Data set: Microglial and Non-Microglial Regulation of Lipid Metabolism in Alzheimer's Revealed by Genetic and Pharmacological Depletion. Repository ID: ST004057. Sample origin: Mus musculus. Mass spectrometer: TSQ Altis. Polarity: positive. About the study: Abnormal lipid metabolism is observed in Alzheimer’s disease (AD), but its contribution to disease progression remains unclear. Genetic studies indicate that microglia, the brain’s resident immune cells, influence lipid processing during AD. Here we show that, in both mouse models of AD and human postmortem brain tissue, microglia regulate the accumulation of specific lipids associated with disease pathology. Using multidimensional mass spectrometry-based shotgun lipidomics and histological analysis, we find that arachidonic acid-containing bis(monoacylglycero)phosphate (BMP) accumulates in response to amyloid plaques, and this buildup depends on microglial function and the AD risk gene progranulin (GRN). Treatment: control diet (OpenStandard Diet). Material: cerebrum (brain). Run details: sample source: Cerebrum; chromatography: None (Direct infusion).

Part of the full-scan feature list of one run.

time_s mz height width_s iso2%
389 826.5 4.5e5 239 -
389 888.6 2.6e5 165 -
390 641.3 2.6e5 217 -
390 712.3 2.4e5 6 -
390 866.9 2.4e5 17 -
390 856.0 2.3e5 10 -
392 613.1 2.2e5 13 -
392 899.2 2.2e5 10 -
392 894.3 2.2e5 6 -
394 890.0 2.4e5 12 -
394 945.6 2.3e5 207 -
394 879.5 2.4e5 381 -
394 719.5 2.3e5 170 -
395 601.4 2.7e5 18 -
397 728.7 2.4e5 24 -
397 858.2 2.4e5 6 -
398 631.5 2.8e5 334 -
398 654.9 2.6e5 14 -
398 898.6 2.5e5 194 -
398 621.1 2.2e5 5 -
399 690.8 2.3e5 11 -
399 635.2 2.3e5 45 -
400 645.5 2.3e5 23 -
402 721.5 2.7e5 26 -
402 624.9 2.4e5 8 -
402 688.6 2.8e5 14 -
402 910.6 2.2e5 31 -
403 652.6 2.3e5 19 -
405 690.3 2.4e5 42 -
406 712.0 2.8e5 14 -
406 826.0 3.0e5 4 -
406 601.3 2.9e5 16 -
406 629.6 2.6e5 16 -
406 717.4 2.6e5 166 -
406 914.4 2.5e5 13 -
406 857.6 2.4e5 10 -
406 631.0 2.4e5 16 -
408 689.0 2.9e5 6 -
409 721.1 2.3e5 138 -
410 747.5 7.6e5 6 -
